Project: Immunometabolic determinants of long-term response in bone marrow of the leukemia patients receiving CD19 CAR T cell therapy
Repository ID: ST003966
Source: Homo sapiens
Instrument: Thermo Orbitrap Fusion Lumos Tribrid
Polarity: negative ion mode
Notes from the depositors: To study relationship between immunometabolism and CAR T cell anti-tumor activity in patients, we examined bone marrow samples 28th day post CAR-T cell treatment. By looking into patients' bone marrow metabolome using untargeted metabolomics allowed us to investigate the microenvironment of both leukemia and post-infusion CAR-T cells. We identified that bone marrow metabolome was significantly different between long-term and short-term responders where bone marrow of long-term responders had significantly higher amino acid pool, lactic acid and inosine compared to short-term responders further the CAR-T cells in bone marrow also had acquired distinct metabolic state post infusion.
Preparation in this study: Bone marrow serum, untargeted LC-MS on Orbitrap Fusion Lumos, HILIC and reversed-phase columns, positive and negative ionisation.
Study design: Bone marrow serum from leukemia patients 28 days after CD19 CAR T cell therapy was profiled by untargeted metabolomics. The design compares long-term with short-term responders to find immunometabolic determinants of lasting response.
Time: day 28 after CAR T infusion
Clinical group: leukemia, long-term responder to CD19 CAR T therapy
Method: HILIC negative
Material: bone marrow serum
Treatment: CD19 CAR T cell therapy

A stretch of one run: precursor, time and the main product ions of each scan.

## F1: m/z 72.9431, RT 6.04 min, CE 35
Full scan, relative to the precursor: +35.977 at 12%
50.7932:100 47.8202:90 50.4799:87 70.0381:87 68.4864:81

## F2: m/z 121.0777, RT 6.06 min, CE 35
59.0134:100 61.0177:92 77.0542:86 60.0168:10 102.0271:3

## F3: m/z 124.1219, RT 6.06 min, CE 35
124.1213:100 66.0348:24 114.9724:12 94.0293:12 107.9305:10

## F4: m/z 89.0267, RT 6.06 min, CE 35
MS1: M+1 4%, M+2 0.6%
43.0185:100 89.0239:52 41.0029:26 71.0135:2

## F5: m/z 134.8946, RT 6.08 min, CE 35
134.8940:100 99.9253:67

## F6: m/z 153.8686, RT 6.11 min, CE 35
153.8680:100 41.9981:16 118.8992:15 111.0309:6 68.9954:6 84.0201:5 97.0277:5 41.0141:4 144.8407:4 44.0115:3 88.0000:3

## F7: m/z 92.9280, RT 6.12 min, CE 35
59.0134:100 92.9275:25 65.0141:9 60.0168:8 64.0063:6 65.9981:3 61.9668:3

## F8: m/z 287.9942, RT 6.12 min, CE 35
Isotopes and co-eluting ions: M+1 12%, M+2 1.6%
59.0134:100 143.9513:3

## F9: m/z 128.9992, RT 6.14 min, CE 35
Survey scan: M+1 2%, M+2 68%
57.0342:100 41.9981:74 41.0029:71 85.0292:70 70.9458:67 59.0134:46 87.0082:40 103.8705:36 73.9632:34 95.0143:33 53.0013:33 55.0643:32 114.8912:32 119.0936:30

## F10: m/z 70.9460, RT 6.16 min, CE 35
41.0029:100 45.9303:47 66.4025:44 59.3903:44 43.0183:42 64.6614:42 68.4357:41 40.2563:41 43.8506:39 67.8935:38

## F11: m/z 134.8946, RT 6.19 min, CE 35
134.8941:100 99.9253:72

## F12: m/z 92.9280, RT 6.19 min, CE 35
59.0134:100 92.9275:42 60.0168:7 65.0141:7 64.0063:3 82.0484:2 68.9942:2 80.8843:2 49.9054:2 64.0778:2

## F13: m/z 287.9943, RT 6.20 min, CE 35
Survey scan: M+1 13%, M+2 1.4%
59.0134:100 143.9513:3 185.9617:2

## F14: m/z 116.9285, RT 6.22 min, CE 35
99.9253:100 116.9279:54 59.0134:3 73.0291:3 71.0498:2

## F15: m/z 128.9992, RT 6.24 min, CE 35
41.9981:100 59.0135:62 57.0342:52 70.9457:45 85.0653:44 83.0500:36 63.9517:33 59.9963:31

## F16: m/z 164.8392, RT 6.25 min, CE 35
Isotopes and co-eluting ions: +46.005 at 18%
164.8382:100 121.0288:54 41.9982:51 79.9808:39 93.9962:26 78.9729:23 160.9828:22

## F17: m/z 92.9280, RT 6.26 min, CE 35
59.0134:100 92.9275:48 65.0141:8 60.0168:5 64.0064:4 65.9981:3

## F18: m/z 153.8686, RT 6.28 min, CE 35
153.8680:100 41.9981:25 118.8992:17 97.0278:5 41.0142:4 84.0200:4 111.0308:4 68.9955:3 88.0001:3 40.0188:3 80.9431:2 67.0959:2 57.9492:2 87.0793:2 56.0807:2

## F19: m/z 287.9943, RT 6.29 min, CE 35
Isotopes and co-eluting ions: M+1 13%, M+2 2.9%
59.0134:100 143.9514:3 203.9721:3

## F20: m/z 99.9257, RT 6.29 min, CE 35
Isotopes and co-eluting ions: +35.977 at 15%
59.0134:100

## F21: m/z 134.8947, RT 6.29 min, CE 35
134.8940:100 99.9253:67

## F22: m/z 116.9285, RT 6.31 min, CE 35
99.9253:100 116.9280:53 59.0134:2 71.0498:2 73.0291:2

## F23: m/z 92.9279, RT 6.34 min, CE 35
59.0134:100 92.9275:46 60.0168:5 65.0141:4 57.0265:3

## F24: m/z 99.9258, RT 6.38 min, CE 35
59.0134:100 99.9253:8

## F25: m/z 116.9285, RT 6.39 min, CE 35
99.9253:100 116.9280:56 43.0185:3 73.0291:2 59.0134:2 71.0498:2

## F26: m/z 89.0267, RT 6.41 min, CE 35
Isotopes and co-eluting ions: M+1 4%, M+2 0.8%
43.0185:100 89.0240:61 41.0029:34 71.0135:3

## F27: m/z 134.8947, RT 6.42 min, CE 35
134.8940:100 99.9253:68

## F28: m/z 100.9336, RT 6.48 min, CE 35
59.0134:100 100.9331:6 60.0168:5 83.9305:4 57.0342:4

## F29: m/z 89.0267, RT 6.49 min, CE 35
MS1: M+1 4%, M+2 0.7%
43.0185:100 89.0240:54 41.0029:29 71.0135:2

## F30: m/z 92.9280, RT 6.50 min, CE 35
59.0134:100 92.9275:25 65.0141:5 60.0168:5 64.0064:2 65.9982:2

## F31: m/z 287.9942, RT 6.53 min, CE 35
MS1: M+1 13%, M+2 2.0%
59.0134:100 143.9514:3

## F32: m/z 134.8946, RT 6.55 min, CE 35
134.8940:100 99.9253:72

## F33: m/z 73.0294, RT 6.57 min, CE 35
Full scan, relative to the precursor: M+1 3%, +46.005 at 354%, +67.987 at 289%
73.0291:100 54.5631:9

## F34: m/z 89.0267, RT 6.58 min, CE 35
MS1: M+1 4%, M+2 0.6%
43.0185:100 89.0240:52 41.0029:29 71.0135:2

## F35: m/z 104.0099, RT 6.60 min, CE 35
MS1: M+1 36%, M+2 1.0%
60.0197:100 42.0091:16 41.0029:13 59.0134:4

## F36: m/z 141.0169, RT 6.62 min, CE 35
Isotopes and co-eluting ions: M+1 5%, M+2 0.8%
59.0134:100

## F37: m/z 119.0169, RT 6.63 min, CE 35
59.0134:100

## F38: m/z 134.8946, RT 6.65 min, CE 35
134.8940:100 99.9253:69 97.9307:2 75.0083:1

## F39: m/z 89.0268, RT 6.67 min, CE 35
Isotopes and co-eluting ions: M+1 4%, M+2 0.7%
43.0185:100 89.0239:54 41.0029:26 71.0134:2

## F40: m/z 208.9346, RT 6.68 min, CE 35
68.9953:100 92.9275:38 112.9849:30 59.0134:30 90.8941:9 59.9827:8

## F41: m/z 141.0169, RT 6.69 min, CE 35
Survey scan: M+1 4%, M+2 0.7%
59.0134:100

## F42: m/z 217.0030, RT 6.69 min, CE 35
59.0134:100 174.9916:5 61.9880:2

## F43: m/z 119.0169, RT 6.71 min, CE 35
59.0134:100

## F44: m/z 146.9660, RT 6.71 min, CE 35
61.9879:100 89.0240:6

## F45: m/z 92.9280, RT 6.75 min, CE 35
59.0134:100 92.9276:11 60.0168:7 65.0141:7 64.0064:3 65.9982:2

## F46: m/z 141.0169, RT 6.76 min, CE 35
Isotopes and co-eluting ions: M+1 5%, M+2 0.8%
59.0134:100

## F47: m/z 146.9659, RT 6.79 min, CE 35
61.9879:100 89.0239:5

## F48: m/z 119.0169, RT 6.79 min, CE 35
59.0134:100

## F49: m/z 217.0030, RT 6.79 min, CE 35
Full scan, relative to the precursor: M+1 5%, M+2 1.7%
59.0134:100 174.9918:4

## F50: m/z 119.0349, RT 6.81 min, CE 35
59.0134:100

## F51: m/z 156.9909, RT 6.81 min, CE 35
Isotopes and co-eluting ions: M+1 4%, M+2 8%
59.0134:100

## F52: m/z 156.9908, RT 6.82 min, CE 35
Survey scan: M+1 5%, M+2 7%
59.0134:100 61.0177:6

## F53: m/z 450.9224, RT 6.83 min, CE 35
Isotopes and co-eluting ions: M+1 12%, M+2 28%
59.0135:100 156.9902:80

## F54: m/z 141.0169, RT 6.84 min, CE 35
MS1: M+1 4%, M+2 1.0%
59.0134:100

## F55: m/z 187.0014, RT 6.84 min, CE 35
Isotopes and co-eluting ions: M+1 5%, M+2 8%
89.0239:100 43.0185:21 59.0134:5 41.0029:4

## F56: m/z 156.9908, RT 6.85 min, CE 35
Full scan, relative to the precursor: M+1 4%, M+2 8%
59.0134:100 61.0177:6

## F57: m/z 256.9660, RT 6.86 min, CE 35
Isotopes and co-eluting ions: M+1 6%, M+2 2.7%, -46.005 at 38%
59.0134:100 61.0177:3

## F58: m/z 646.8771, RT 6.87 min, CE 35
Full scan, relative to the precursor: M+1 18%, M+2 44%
156.9902:100 352.9439:6 254.9670:6

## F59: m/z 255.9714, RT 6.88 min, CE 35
59.0134:100 60.0168:42

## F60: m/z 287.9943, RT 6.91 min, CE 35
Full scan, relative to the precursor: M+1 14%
59.0134:100 143.9517:3

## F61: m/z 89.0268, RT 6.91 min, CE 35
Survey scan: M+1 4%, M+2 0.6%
43.0185:100 89.0240:53 41.0029:27 71.0135:2

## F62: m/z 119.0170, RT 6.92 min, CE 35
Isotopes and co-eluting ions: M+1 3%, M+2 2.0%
59.0134:100

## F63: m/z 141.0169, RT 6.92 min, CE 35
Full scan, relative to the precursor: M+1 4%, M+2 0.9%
59.0134:100
